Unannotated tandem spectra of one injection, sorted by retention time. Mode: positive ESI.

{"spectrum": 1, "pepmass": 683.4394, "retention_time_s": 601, "peakList": {"230.115": 3, "303.134": 3, "323.876": 3, "327.229": 16, "328.225": 9, "329.231": 3, "375.247": 3, "380.349": 5, "415.192": 3, "447.800": 2, "483.883": 3, "486.869": 3, "492.970": 2, "539.108": 3, "553.812": 3, "609.046": 3, "648.916": 3, "683.434": 100}}

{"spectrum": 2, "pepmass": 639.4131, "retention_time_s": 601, "peakList": {"199.091": 4, "214.171": 5, "225.182": 4, "228.160": 3, "246.113": 4, "271.151": 4, "287.148": 4, "289.954": 4, "327.230": 6, "328.231": 4, "337.111": 6, "342.142": 4, "363.181": 3, "468.846": 4, "513.167": 4, "554.303": 4, "623.497": 5, "639.406": 100}}

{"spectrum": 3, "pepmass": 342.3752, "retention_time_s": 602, "peakList": {"109.101": 5, "170.197": 6, "184.198": 5, "186.920": 6, "196.961": 5, "202.216": 7, "205.105": 5, "219.930": 5, "228.232": 7, "230.249": 7, "237.083": 7, "252.941": 7, "272.958": 9, "295.231": 5, "321.074": 6, "333.902": 7, "340.362": 8, "342.372": 100}}

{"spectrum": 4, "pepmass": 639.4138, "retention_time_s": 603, "peakList": {"96.054": 2, "115.037": 2, "142.002": 2, "155.067": 2, "166.094": 2, "277.097": 2, "282.283": 2, "287.140": 3, "327.232": 7, "328.235": 2, "343.029": 2, "375.199": 3, "453.914": 2, "517.500": 2, "535.813": 2, "554.299": 2, "619.449": 2, "639.406": 100}}

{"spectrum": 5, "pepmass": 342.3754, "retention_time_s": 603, "peakList": {"105.036": 7, "128.997": 8, "156.177": 8, "163.075": 8, "185.066": 6, "202.218": 10, "214.920": 7, "230.245": 11, "282.286": 7, "298.351": 6, "299.180": 8, "301.148": 7, "311.170": 10, "313.209": 5, "324.325": 12, "327.226": 6, "340.179": 7, "342.373": 100}}

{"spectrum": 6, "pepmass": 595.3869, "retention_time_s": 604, "peakList": {"144.037": 2, "155.067": 7, "166.091": 2, "186.086": 2, "200.104": 3, "262.111": 3, "268.991": 2, "271.156": 3, "305.965": 3, "348.161": 3, "360.202": 3, "368.143": 3, "384.086": 3, "509.271": 7, "510.276": 3, "524.290": 2, "593.252": 3, "595.381": 100}}

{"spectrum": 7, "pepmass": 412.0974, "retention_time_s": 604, "peakList": {"130.064": 18, "217.089": 12, "245.108": 100, "246.111": 15, "252.049": 10, "258.945": 10, "262.054": 17, "264.049": 9, "269.076": 12, "283.035": 15, "295.032": 25, "296.037": 14, "309.099": 9, "312.129": 10, "312.214": 9, "352.721": 9, "358.662": 9, "407.294": 10}}

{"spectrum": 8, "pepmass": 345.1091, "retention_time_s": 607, "peakList": {"101.078": 6, "156.138": 22, "157.141": 5, "174.193": 5, "211.871": 5, "267.089": 4, "288.320": 5, "293.841": 5, "300.966": 4, "302.227": 5, "303.897": 5, "305.068": 6, "315.313": 5, "327.093": 4, "333.139": 5, "343.221": 4, "343.380": 5, "345.105": 100}}

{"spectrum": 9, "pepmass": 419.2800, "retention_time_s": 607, "peakList": {"104.106": 7, "149.021": 9, "155.062": 8, "156.889": 9, "171.063": 7, "178.049": 10, "218.118": 7, "258.901": 8, "285.899": 8, "292.134": 9, "334.008": 8, "334.182": 8, "335.202": 9, "335.891": 9, "369.986": 12, "401.069": 11, "408.050": 8, "419.277": 100}}

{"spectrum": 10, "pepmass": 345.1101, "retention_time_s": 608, "peakList": {"105.034": 2, "156.138": 17, "157.142": 3, "163.074": 2, "197.956": 3, "243.001": 3, "250.913": 2, "258.248": 2, "265.880": 2, "271.199": 2, "286.040": 3, "313.199": 2, "329.151": 2, "333.142": 3, "342.355": 2, "343.223": 2, "343.380": 4, "345.107": 100}}

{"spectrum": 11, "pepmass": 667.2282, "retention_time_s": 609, "peakList": {"153.029": 4, "156.139": 13, "171.026": 4, "184.068": 4, "218.980": 4, "282.279": 4, "343.225": 10, "344.081": 4, "344.218": 6, "345.105": 100, "345.245": 4, "346.110": 19, "347.100": 20, "386.336": 4, "460.404": 4, "499.852": 4, "515.872": 4, "574.174": 4}}

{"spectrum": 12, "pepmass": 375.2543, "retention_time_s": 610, "peakList": {"105.072": 11, "220.934": 11, "221.053": 11, "240.886": 13, "245.935": 9, "260.964": 14, "262.013": 9, "277.094": 8, "281.952": 11, "296.093": 6, "309.005": 8, "309.929": 7, "312.970": 10, "315.892": 12, "326.338": 8, "372.717": 14, "373.236": 11, "375.250": 100}}

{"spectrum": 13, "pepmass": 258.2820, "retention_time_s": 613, "peakList": {"109.992": 86, "145.017": 100, "153.123": 35, "186.944": 80, "188.113": 85, "196.107": 69, "227.151": 87, "232.734": 59, "233.187": 32, "233.226": 42, "238.142": 63, "240.145": 99}}

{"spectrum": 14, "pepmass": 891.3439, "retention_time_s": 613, "peakList": {"270.313": 54, "271.316": 19, "272.323": 5, "346.940": 5, "393.962": 5, "477.982": 5, "558.018": 4, "607.917": 4, "622.029": 100, "623.029": 33, "624.932": 4, "658.998": 4, "743.796": 5, "763.413": 5, "769.889": 5, "811.255": 5, "850.160": 5, "870.626": 5}}

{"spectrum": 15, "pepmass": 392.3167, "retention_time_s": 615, "peakList": {"149.024": 13, "248.074": 11, "264.260": 10, "265.272": 10, "270.976": 10, "299.079": 14, "308.991": 16, "309.211": 11, "312.896": 10, "317.298": 11, "324.987": 10, "338.994": 10, "349.000": 11, "354.855": 10, "371.761": 13, "373.955": 11, "390.288": 12, "392.315": 100}}

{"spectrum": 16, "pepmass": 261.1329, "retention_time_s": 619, "peakList": {"131.001": 6, "135.115": 9, "163.000": 8, "189.155": 5, "190.125": 8, "193.942": 11, "218.095": 8, "219.110": 9, "222.178": 17, "230.994": 6, "233.065": 7, "238.142": 8, "239.046": 7, "245.121": 8, "258.145": 10, "259.104": 9, "259.280": 16, "261.130": 100}}

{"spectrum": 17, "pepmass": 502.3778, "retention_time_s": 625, "peakList": {"102.091": 5, "121.014": 5, "155.030": 5, "171.014": 5, "200.037": 5, "200.202": 76, "201.203": 20, "218.157": 4, "232.913": 5, "253.971": 4, "280.990": 4, "287.989": 5, "340.877": 5, "371.151": 5, "376.383": 4, "429.998": 5, "482.130": 6, "502.374": 100}}

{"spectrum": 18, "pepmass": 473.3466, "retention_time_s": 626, "peakList": {"134.999": 11, "214.912": 11, "238.044": 16, "239.948": 13, "266.988": 14, "270.983": 12, "292.985": 13, "306.021": 11, "360.954": 14, "371.764": 15, "405.738": 13, "407.202": 11, "416.162": 15, "431.257": 14, "443.800": 12, "467.795": 11, "471.232": 13, "473.344": 100}}

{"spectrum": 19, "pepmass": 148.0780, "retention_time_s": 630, "peakList": {"120.081": 6, "134.096": 21, "135.104": 100}}

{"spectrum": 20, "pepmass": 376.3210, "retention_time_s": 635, "peakList": {"144.084": 10, "145.087": 8, "148.051": 9, "172.075": 29, "172.113": 9, "174.174": 8, "175.923": 9, "197.061": 8, "199.134": 9, "206.929": 9, "272.903": 9, "280.230": 9, "292.910": 9, "308.239": 9, "327.651": 11, "330.952": 8, "355.977": 12, "376.317": 100}}

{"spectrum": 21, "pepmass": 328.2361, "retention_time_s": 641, "peakList": {"122.105": 28, "143.998": 23, "150.065": 26, "191.178": 25, "280.990": 19, "282.281": 19, "285.275": 21, "286.308": 41, "287.321": 26, "309.278": 24, "312.738": 27, "319.774": 21, "319.859": 22, "320.276": 20, "326.154": 23, "326.277": 20, "326.377": 25, "328.232": 100}}

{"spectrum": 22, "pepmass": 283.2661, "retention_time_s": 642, "peakList": {"139.109": 9, "155.184": 12, "166.158": 11, "192.092": 12, "194.122": 6, "241.223": 11, "247.254": 14, "280.960": 5, "283.264": 100}}

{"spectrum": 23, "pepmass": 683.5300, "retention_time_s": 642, "peakList": {"300.289": 10, "308.223": 15, "326.237": 14, "338.235": 100, "339.237": 29, "344.250": 15, "354.222": 7, "356.249": 56, "357.252": 18, "358.256": 12, "374.251": 15, "384.241": 58, "385.249": 24, "386.246": 12, "461.246": 8, "498.243": 7, "637.513": 28, "683.522": 96}}

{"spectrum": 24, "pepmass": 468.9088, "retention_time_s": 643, "peakList": {"173.078": 8, "282.279": 16, "283.261": 10, "308.226": 13, "319.263": 36, "319.766": 16, "319.852": 5, "322.265": 5, "326.236": 12, "327.242": 6, "328.267": 12, "328.772": 9, "338.238": 28, "339.241": 8, "344.243": 5, "356.249": 22, "357.244": 6, "468.903": 100}}

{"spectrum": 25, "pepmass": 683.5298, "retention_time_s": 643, "peakList": {"308.225": 9, "322.273": 11, "323.269": 9, "326.229": 10, "338.236": 100, "339.246": 15, "343.225": 7, "356.249": 54, "357.257": 12, "380.232": 7, "382.227": 7, "384.243": 30, "386.246": 11, "402.252": 8, "524.897": 7, "637.525": 20, "638.521": 13, "683.521": 59}}

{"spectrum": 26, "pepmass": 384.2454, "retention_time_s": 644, "peakList": {"253.140": 15, "294.211": 16, "305.227": 12, "308.225": 15, "309.225": 20, "315.252": 11, "322.156": 13, "322.275": 28, "323.277": 40, "326.237": 66, "332.246": 30, "338.235": 24, "340.234": 12, "344.246": 24, "356.253": 30, "363.266": 13, "382.268": 18, "384.243": 100}}

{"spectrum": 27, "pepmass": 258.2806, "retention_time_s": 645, "peakList": {"142.068": 30, "143.090": 44, "145.087": 13, "188.111": 17, "193.017": 42, "214.929": 24, "215.107": 26, "222.113": 21, "223.096": 26, "230.995": 20, "237.163": 30, "243.134": 23, "256.253": 28, "258.277": 100}}

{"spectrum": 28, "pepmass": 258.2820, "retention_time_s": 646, "peakList": {"105.068": 62, "111.042": 66, "159.078": 62, "167.065": 58, "168.093": 76, "170.886": 38, "173.131": 66, "179.027": 34, "180.014": 82, "192.018": 46, "199.845": 85, "201.164": 49, "203.142": 100, "218.898": 48}}

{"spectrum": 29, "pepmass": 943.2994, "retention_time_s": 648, "peakList": {"184.077": 5, "322.271": 100, "323.276": 33, "325.213": 6, "327.225": 7, "331.916": 5, "355.928": 5, "371.910": 5, "437.192": 5, "438.208": 6, "577.785": 6, "629.161": 6, "644.007": 24, "644.056": 6, "644.291": 6, "644.600": 5, "645.013": 6, "860.083": 5}}

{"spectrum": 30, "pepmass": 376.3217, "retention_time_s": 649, "peakList": {"174.889": 5, "205.124": 4, "213.086": 3, "228.909": 4, "257.906": 4, "260.867": 6, "268.192": 2, "287.030": 5, "295.183": 5, "313.826": 4, "314.204": 5, "321.078": 3, "337.165": 4, "343.203": 5, "348.863": 4, "350.184": 4, "353.065": 5, "376.319": 100}}

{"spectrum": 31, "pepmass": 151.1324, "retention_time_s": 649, "peakList": {"120.081": 6, "134.097": 30, "135.105": 100, "136.107": 12, "137.110": 3, "148.110": 3, "151.130": 26}}

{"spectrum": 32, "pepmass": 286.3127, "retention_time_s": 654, "peakList": {"111.122": 7, "119.085": 11, "133.096": 6, "145.102": 7, "163.112": 4, "196.855": 5, "201.173": 8, "227.064": 6, "240.195": 6, "243.137": 7, "246.116": 4, "263.862": 4, "267.215": 8, "268.893": 5, "268.946": 7, "284.282": 6, "284.328": 5, "286.309": 100}}

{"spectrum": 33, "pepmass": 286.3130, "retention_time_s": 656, "peakList": {"57.988": 8, "109.099": 7, "123.115": 7, "161.135": 8, "163.112": 7, "183.087": 6, "191.175": 6, "200.152": 9, "218.883": 7, "223.150": 6, "239.077": 7, "244.996": 7, "264.137": 7, "269.109": 8, "269.295": 7, "284.296": 6, "284.328": 14, "286.309": 100}}

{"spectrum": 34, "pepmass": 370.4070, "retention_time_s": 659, "peakList": {"93.068": 12, "202.212": 16, "203.213": 11, "212.233": 10, "231.255": 12, "235.093": 12, "245.932": 20, "265.131": 12, "268.724": 13, "274.137": 10, "310.974": 11, "312.073": 11, "327.225": 23, "329.250": 20, "330.000": 13, "341.660": 10, "358.000": 12, "370.405": 100}}

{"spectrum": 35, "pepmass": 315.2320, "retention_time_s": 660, "peakList": {"104.112": 14, "141.083": 9, "150.028": 10, "184.887": 8, "185.128": 12, "206.969": 9, "227.241": 11, "227.926": 12, "230.886": 11, "254.192": 8, "257.107": 9, "265.270": 10, "266.260": 14, "268.300": 12, "272.850": 13, "274.915": 9, "295.227": 8, "315.229": 100}}

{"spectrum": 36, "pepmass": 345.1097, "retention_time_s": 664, "peakList": {"100.072": 7, "105.003": 7, "156.138": 19, "162.913": 6, "164.127": 6, "171.031": 8, "171.149": 7, "219.095": 6, "246.050": 6, "247.119": 5, "248.912": 7, "284.944": 6, "286.313": 7, "297.701": 7, "303.232": 6, "312.229": 6, "338.115": 5, "345.106": 100}}

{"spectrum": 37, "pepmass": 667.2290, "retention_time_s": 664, "peakList": {"156.139": 20, "157.144": 3, "218.957": 3, "345.049": 4, "345.106": 100, "345.178": 3, "346.108": 32, "346.997": 3, "347.102": 18, "348.104": 6, "348.276": 2, "349.090": 3, "362.934": 2, "363.124": 4, "364.281": 3, "368.055": 3, "467.365": 3, "625.034": 3}}

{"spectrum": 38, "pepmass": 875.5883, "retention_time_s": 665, "peakList": {"157.141": 13, "158.962": 13, "187.148": 12, "345.104": 100, "346.103": 17, "346.120": 14, "347.105": 11, "462.914": 12, "521.160": 11, "524.263": 10, "542.723": 14, "553.460": 18, "613.884": 10, "641.863": 10, "684.915": 11, "788.717": 10, "819.233": 12, "854.686": 11}}

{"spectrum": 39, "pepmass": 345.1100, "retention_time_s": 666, "peakList": {"105.036": 5, "110.977": 4, "112.995": 4, "156.138": 34, "208.981": 5, "230.997": 3, "245.221": 4, "265.264": 4, "267.108": 3, "286.309": 4, "303.158": 3, "304.970": 3, "312.238": 4, "324.173": 3, "332.209": 4, "335.147": 3, "343.221": 3, "345.106": 100}}

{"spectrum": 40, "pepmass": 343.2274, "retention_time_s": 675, "peakList": {"144.003": 8, "163.071": 9, "164.005": 8, "189.010": 9, "213.973": 11, "222.974": 9, "278.949": 6, "288.225": 8, "301.173": 8, "304.060": 6, "318.817": 8, "323.887": 9, "324.342": 7, "334.073": 7, "341.248": 6, "341.275": 6, "341.327": 9, "343.225": 100}}

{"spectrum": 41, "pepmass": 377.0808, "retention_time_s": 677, "peakList": {"131.001": 6, "135.004": 5, "151.100": 5, "156.137": 11, "172.115": 6, "188.963": 8, "206.094": 6, "222.131": 6, "262.919": 7, "267.004": 5, "290.097": 5, "295.197": 5, "331.916": 5, "333.273": 5, "374.303": 12, "375.257": 6, "375.304": 18, "377.078": 100}}

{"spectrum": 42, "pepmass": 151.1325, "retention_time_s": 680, "peakList": {"120.081": 7, "122.097": 3, "134.096": 33, "135.104": 100, "136.108": 12, "151.131": 16}}

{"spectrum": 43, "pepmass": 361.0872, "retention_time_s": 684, "peakList": {"116.053": 13, "118.047": 4, "119.074": 5, "131.905": 4, "163.076": 3, "172.116": 100, "173.119": 28, "174.056": 3, "174.111": 6, "174.221": 4, "184.075": 4, "254.247": 4, "255.253": 4, "265.273": 4, "299.858": 3, "319.230": 3, "321.085": 3, "359.194": 4}}

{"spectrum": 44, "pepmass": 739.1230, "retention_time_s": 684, "peakList": {"116.052": 42, "117.053": 4, "118.049": 4, "158.962": 4, "172.115": 100, "173.117": 14, "178.942": 4, "400.117": 4, "401.022": 85, "401.141": 7, "402.029": 20, "403.020": 35, "404.023": 5, "405.020": 6, "419.030": 9, "504.803": 4, "567.545": 4, "739.114": 97}}

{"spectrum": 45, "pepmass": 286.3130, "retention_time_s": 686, "peakList": {"115.052": 9, "135.008": 9, "135.078": 10, "149.091": 9, "167.085": 9, "171.117": 9, "180.904": 13, "201.122": 9, "201.158": 10, "209.128": 9, "213.130": 9, "242.954": 10, "256.116": 12, "268.292": 19, "269.269": 11, "280.940": 9, "283.143": 12, "286.309": 100}}

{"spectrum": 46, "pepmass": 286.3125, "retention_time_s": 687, "peakList": {"135.076": 8, "145.063": 7, "158.108": 8, "159.113": 6, "173.133": 5, "177.007": 9, "190.960": 7, "195.990": 8, "202.895": 6, "217.106": 7, "229.189": 6, "232.179": 8, "242.253": 8, "245.152": 5, "245.857": 7, "269.230": 12, "284.689": 6, "286.311": 100}}

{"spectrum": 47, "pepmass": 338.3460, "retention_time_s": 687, "peakList": {"116.054": 30, "156.137": 13, "163.152": 13, "169.069": 13, "170.161": 10, "172.115": 100, "173.113": 21, "232.944": 9, "237.964": 11, "250.910": 8, "257.947": 13, "263.843": 11, "270.979": 13, "276.253": 11, "297.214": 10, "303.308": 8, "331.213": 12, "336.237": 9}}

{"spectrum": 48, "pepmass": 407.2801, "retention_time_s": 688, "peakList": {"105.064": 14, "125.001": 16, "135.006": 11, "184.075": 35, "186.085": 17, "250.188": 15, "254.066": 15, "259.160": 16, "264.269": 29, "265.277": 20, "295.146": 12, "326.784": 13, "355.200": 11, "377.152": 14, "384.762": 14, "395.774": 18, "405.165": 16, "407.276": 100}}

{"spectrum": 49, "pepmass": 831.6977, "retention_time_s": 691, "peakList": {"98.984": 11, "124.999": 12, "184.072": 100, "185.073": 16, "226.957": 14, "295.915": 11, "332.921": 13, "374.305": 12, "375.309": 12, "495.536": 11, "518.859": 10, "553.401": 11, "553.458": 12, "728.290": 12, "744.214": 11, "798.186": 14, "828.533": 12, "829.684": 12}}

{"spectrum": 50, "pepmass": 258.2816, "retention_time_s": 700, "peakList": {"131.006": 52, "149.055": 68, "166.084": 46, "174.973": 63, "200.983": 63, "215.128": 51, "219.204": 32, "220.946": 38, "246.116": 53, "256.094": 33, "256.262": 69, "258.279": 100}}

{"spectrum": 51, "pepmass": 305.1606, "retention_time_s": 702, "peakList": {"99.989": 9, "134.092": 13, "179.107": 6, "194.003": 10, "201.127": 11, "214.171": 10, "261.131": 8, "280.834": 13, "280.914": 9, "285.226": 12, "286.178": 10, "287.246": 7, "293.111": 9, "295.173": 9, "303.034": 8, "303.223": 8, "305.156": 100}}

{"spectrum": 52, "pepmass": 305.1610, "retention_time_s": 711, "peakList": {"93.072": 10, "95.085": 10, "107.971": 12, "123.121": 14, "126.013": 11, "147.117": 10, "163.078": 9, "185.004": 11, "217.158": 10, "226.177": 9, "242.948": 13, "265.170": 11, "267.144": 10, "271.087": 10, "273.129": 10, "286.902": 14, "289.257": 11, "305.157": 100}}

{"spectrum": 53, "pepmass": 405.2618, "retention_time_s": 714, "peakList": {"90.979": 6, "135.015": 5, "172.118": 14, "184.075": 10, "185.069": 5, "203.003": 5, "222.220": 5, "265.189": 5, "265.248": 6, "283.233": 7, "315.192": 6, "337.208": 5, "337.270": 100, "338.204": 5, "338.275": 15, "339.278": 6, "344.801": 7, "363.746": 7}}

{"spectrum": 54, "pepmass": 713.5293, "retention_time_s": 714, "peakList": {"172.113": 3, "321.208": 5, "337.272": 3, "339.222": 6, "357.229": 3, "369.225": 4, "371.248": 4, "381.232": 25, "382.230": 6, "389.254": 3, "395.227": 3, "397.222": 4, "399.242": 100, "400.244": 32, "401.243": 3, "403.238": 3, "417.253": 20, "418.250": 7}}

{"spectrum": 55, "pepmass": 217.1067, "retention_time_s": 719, "peakList": {"110.044": 4, "119.013": 4, "129.980": 3, "134.927": 3, "151.095": 5, "156.070": 2, "164.089": 3, "178.104": 2, "189.075": 4, "191.070": 4, "205.925": 3, "206.134": 4, "210.130": 2, "217.104": 100}}

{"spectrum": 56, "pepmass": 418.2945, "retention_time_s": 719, "peakList": {"135.119": 8, "158.982": 4, "184.079": 4, "200.104": 4, "225.110": 7, "265.964": 4, "271.205": 4, "294.195": 4, "332.213": 4, "335.311": 4, "339.254": 6, "350.113": 4, "350.302": 100, "351.304": 33, "360.187": 5, "400.208": 5, "403.364": 5, "416.296": 8}}

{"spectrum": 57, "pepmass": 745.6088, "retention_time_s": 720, "peakList": {"184.075": 24, "212.056": 11, "252.906": 12, "282.915": 10, "311.318": 13, "319.251": 12, "328.319": 12, "350.303": 100, "351.305": 49, "366.278": 18, "367.281": 11, "415.947": 11, "417.272": 41, "418.288": 35, "420.142": 11, "420.824": 13, "421.230": 12, "426.818": 15}}

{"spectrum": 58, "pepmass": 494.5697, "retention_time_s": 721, "peakList": {"172.118": 59, "173.117": 47, "184.068": 69, "250.172": 49, "309.960": 56, "324.296": 58, "325.288": 61, "344.693": 50, "350.299": 98, "351.313": 100, "354.266": 48, "412.258": 48, "440.113": 56, "442.986": 50, "455.323": 62, "456.300": 52, "476.317": 54, "492.362": 55}}

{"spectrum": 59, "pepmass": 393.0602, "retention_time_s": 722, "peakList": {"98.105": 7, "116.054": 25, "117.052": 6, "118.069": 6, "119.057": 7, "135.001": 6, "162.038": 6, "172.115": 100, "173.117": 16, "188.965": 15, "204.087": 23, "205.089": 9, "206.085": 11, "279.082": 8, "350.295": 6, "359.288": 6, "367.666": 6, "393.055": 66}}

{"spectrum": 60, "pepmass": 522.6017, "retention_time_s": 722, "peakList": {"135.013": 37, "150.128": 100, "156.142": 49, "164.985": 33, "166.982": 49, "171.135": 47, "184.889": 34, "192.037": 33, "212.201": 40, "308.840": 36, "320.878": 35, "350.311": 36, "365.149": 36, "384.918": 33, "393.057": 36, "480.378": 40, "498.202": 38, "516.844": 35}}

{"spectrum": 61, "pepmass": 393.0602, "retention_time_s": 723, "peakList": {"116.053": 36, "128.140": 7, "149.018": 6, "167.992": 7, "172.115": 100, "188.963": 17, "204.087": 19, "205.094": 9, "223.147": 7, "224.165": 6, "234.038": 6, "306.759": 7, "331.169": 6, "345.226": 6, "350.309": 9, "371.277": 8, "372.721": 8, "393.060": 68}}

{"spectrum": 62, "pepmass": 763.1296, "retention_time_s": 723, "peakList": {"116.053": 9, "172.115": 51, "173.118": 4, "184.074": 6, "188.969": 3, "204.087": 7, "205.090": 3, "393.055": 100, "394.057": 16, "395.055": 17, "396.052": 2}}

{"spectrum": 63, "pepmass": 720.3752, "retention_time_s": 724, "peakList": {"116.053": 19, "172.115": 42, "173.119": 16, "174.111": 6, "184.071": 11, "204.086": 12, "206.085": 4, "227.076": 3, "350.302": 33, "351.301": 10, "393.056": 100, "393.108": 6, "394.058": 26, "395.052": 20, "577.549": 14, "578.557": 5, "717.591": 7, "718.570": 4}}

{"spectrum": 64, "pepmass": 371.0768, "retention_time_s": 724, "peakList": {"116.055": 3, "128.143": 5, "130.070": 4, "148.022": 2, "172.116": 18, "173.119": 2, "174.114": 3, "191.145": 3, "204.088": 100, "205.091": 15, "206.082": 5, "260.020": 6, "261.029": 3, "316.081": 8, "317.081": 3}}

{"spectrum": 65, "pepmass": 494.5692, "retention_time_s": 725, "peakList": {"145.906": 89, "173.133": 83, "200.160": 66, "242.285": 63, "245.024": 60, "268.293": 61, "270.309": 100, "271.317": 72, "288.918": 57, "304.834": 49, "317.997": 51, "325.296": 57, "350.273": 77, "350.311": 76, "380.390": 61, "407.037": 54, "445.184": 51, "491.283": 75}}

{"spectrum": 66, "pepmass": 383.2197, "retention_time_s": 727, "peakList": {"116.051": 20, "147.120": 4, "172.115": 81, "173.083": 4, "173.122": 9, "173.925": 5, "174.112": 19, "212.253": 7, "286.178": 4, "290.710": 4, "298.935": 4, "322.170": 4, "323.292": 5, "325.224": 4, "329.950": 4, "374.278": 5, "381.306": 5, "383.214": 100}}

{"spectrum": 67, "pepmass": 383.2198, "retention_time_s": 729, "peakList": {"116.053": 28, "117.055": 2, "118.049": 3, "122.936": 2, "133.096": 2, "136.930": 2, "149.038": 3, "156.138": 2, "172.116": 100, "173.119": 5, "174.115": 9, "248.077": 3, "261.150": 2, "325.289": 2, "331.771": 2, "375.311": 3, "377.013": 2, "383.217": 87}}

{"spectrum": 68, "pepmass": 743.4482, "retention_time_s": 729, "peakList": {"116.054": 8, "156.135": 8, "172.115": 38, "173.119": 7, "174.120": 6, "184.071": 7, "261.131": 5, "268.184": 5, "383.216": 100, "383.270": 4, "384.217": 22, "385.215": 12, "386.217": 4, "420.338": 5, "556.496": 4, "557.515": 4, "677.746": 6, "740.525": 4}}

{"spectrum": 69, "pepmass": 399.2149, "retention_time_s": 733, "peakList": {"97.953": 3, "134.997": 3, "143.083": 3, "160.087": 3, "162.908": 3, "172.113": 3, "175.105": 3, "175.965": 3, "184.073": 9, "265.270": 6, "310.314": 5, "311.322": 3, "314.963": 3, "339.225": 4, "341.244": 3, "382.407": 3, "394.464": 3, "399.211": 100}}

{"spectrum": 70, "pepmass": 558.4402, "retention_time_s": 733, "peakList": {"102.089": 5, "164.919": 6, "173.117": 6, "203.094": 6, "221.100": 4, "256.116": 5, "256.264": 80, "257.267": 14, "258.269": 10, "258.891": 4, "259.160": 4, "286.161": 5, "382.311": 4, "398.355": 5, "453.872": 4, "529.773": 5, "556.440": 4, "558.436": 100}}

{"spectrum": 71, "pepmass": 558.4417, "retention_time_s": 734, "peakList": {"102.090": 3, "212.237": 2, "221.101": 2, "256.264": 97, "257.267": 18, "303.183": 2, "558.436": 100}}

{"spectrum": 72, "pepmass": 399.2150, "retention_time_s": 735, "peakList": {"162.949": 7, "184.075": 17, "226.216": 6, "244.072": 6, "250.257": 6, "264.272": 11, "265.264": 6, "310.312": 33, "311.311": 12, "318.989": 6, "331.941": 7, "341.233": 7, "356.160": 6, "365.148": 7, "367.994": 6, "368.151": 6, "376.657": 6, "399.211": 100}}

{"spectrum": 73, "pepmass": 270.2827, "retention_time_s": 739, "peakList": {"107.085": 66, "108.992": 55, "127.148": 100, "128.955": 78, "137.093": 94, "137.140": 80, "149.128": 75, "159.115": 86, "176.972": 84, "178.902": 84, "184.885": 63, "191.177": 72, "197.039": 86, "206.926": 52, "211.060": 84, "215.183": 59, "230.215": 75, "252.257": 36}}

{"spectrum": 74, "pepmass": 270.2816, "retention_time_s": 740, "peakList": {"109.103": 9, "128.059": 7, "135.004": 5, "143.085": 9, "159.120": 10, "161.132": 11, "163.155": 8, "167.142": 11, "199.151": 8, "201.167": 11, "204.893": 6, "232.221": 8, "254.246": 8, "268.152": 10, "270.278": 100}}

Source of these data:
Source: Streptococcus mutans
Instrument: maXis
Material: biofilm extract
Dataset: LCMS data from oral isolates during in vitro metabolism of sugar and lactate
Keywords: oral bacteria
Repository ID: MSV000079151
